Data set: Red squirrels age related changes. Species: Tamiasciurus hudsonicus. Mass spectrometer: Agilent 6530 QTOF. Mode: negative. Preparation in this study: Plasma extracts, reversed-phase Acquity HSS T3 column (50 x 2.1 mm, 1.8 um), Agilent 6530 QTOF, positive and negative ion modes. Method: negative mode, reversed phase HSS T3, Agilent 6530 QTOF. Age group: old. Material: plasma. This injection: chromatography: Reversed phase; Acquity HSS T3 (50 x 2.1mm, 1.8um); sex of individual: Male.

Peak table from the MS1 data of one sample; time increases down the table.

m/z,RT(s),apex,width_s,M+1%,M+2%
526.280,1479,2.2e3,2,-,-
914.521,1479,1.8e3,13,-,-
843.576,1480,5.2e3,6,-,-
473.399,1480,4.9e3,3,32,-
899.658,1480,4.4e3,5,60,-
788.533,1480,4.4e3,5,-,-
690.545,1480,2.1e3,3,-,-
519.405,1480,2.0e3,3,-,-
531.273,1480,1.6e3,6,-,-
672.501,1480,1.5e3,4,60,-
714.512,1480,8.5e3,5,-,-
760.533,1480,4.9e3,6,68,69
119.036,1480,4.8e3,16,-,-
864.573,1480,4.5e3,5,52,26
598.497,1480,3.7e3,4,42,45
337.205,1480,3.6e3,5,-,-
507.274,1480,3.4e3,7,-,-
145.926,1480,2.5e3,8,-,-
542.289,1480,2.4e3,6,-,-
894.446,1480,2.3e3,4,57,-
759.550,1480,2.1e3,6,-,-
961.766,1480,2.1e3,5,63,-
421.227,1480,2.1e3,8,-,-
455.269,1480,1.8e3,6,-,-
733.547,1480,1.7e3,4,-,-
849.580,1480,1.5e3,7,-,-
293.179,1480,1.4e3,6,-,-
480.309,1480,1.4e3,6,-,-
607.456,1480,1.4e3,4,-,-
679.516,1480,1.4e3,4,-,-
850.566,1481,4.5e3,5,58,-
571.292,1481,4.5e3,4,29,-
715.534,1481,4.0e3,5,72,-
751.547,1481,3.2e3,6,-,-
801.565,1481,3.0e3,6,-,-
890.462,1481,3.0e3,5,-,-
148.930,1481,2.6e3,4,-,-
782.542,1481,2.6e3,5,63,-
804.560,1481,2.6e3,7,-,-
411.384,1481,2.3e3,4,-,-
279.232,1481,2.1e3,6,-,-
929.697,1481,2.1e3,4,-,-
959.749,1481,2.0e3,5,-,-
797.543,1481,2.0e3,6,-,-
117.928,1481,1.9e3,4,-,-
702.517,1481,1.7e3,4,-,-
893.548,1481,1.5e3,4,-,-
621.306,1481,9.1e3,4,34,9
738.516,1481,8.0e3,5,50,-
486.278,1481,7.4e3,3,37,-
146.925,1481,7.3e3,5,-,-
255.233,1481,6.8e3,4,17,-
771.528,1481,5.9e3,6,-,-
192.929,1481,5.6e3,5,-,-
931.723,1481,4.6e3,5,-,-
351.251,1481,4.2e3,4,-,-
465.306,1481,4.2e3,4,34,-
431.194,1481,3.4e3,5,23,-
981.743,1481,3.3e3,5,84,47
800.561,1481,3.1e3,5,-,-
281.248,1481,2.6e3,4,-,-
194.924,1481,2.6e3,4,-,-
920.581,1481,2.2e3,3,68,-
190.928,1481,2.0e3,5,-,-
411.241,1481,1.9e3,6,-,-
796.545,1481,1.9e3,5,-,-
916.613,1481,1.6e3,3,-,-
433.200,1481,1.6e3,4,-,-
718.539,1481,1.5e3,5,-,-
305.184,1481,1.5e3,7,-,-
917.592,1481,1.4e3,4,64,-
877.560,1481,1.4e3,6,-,-
657.475,1482,7.9e3,4,44,-
674.514,1482,6.4e3,4,42,15
955.725,1482,4.2e3,5,61,42
789.549,1482,3.7e3,5,-,-
179.056,1482,3.6e3,6,-,-
102.935,1482,3.3e3,6,-,-
110.976,1482,3.1e3,5,-,-
912.466,1482,2.4e3,2,51,-
323.220,1482,2.4e3,5,-,-
411.244,1482,2.2e3,6,-,-
403.168,1482,2.1e3,5,-,-
583.461,1482,2.0e3,2,-,-
875.540,1482,1.6e3,4,-,-
597.305,1482,1.5e3,4,-,-
933.734,1482,1.4e3,4,-,-
483.274,1482,1.0e4,5,26,-
826.563,1482,8.3e3,5,57,-
832.535,1482,6.2e3,4,-,-
339.200,1482,5.4e3,7,23,-
935.756,1482,3.2e3,6,73,-
504.265,1482,2.5e3,6,38,-
647.447,1482,2.2e3,4,-,-
543.287,1482,2.1e3,6,38,-
307.195,1482,1.6e3,9,-,-
928.598,1482,1.5e3,4,-,-
870.450,1483,7.0e3,4,49,51
478.295,1483,4.6e3,6,30,-
518.289,1483,4.3e3,7,41,-
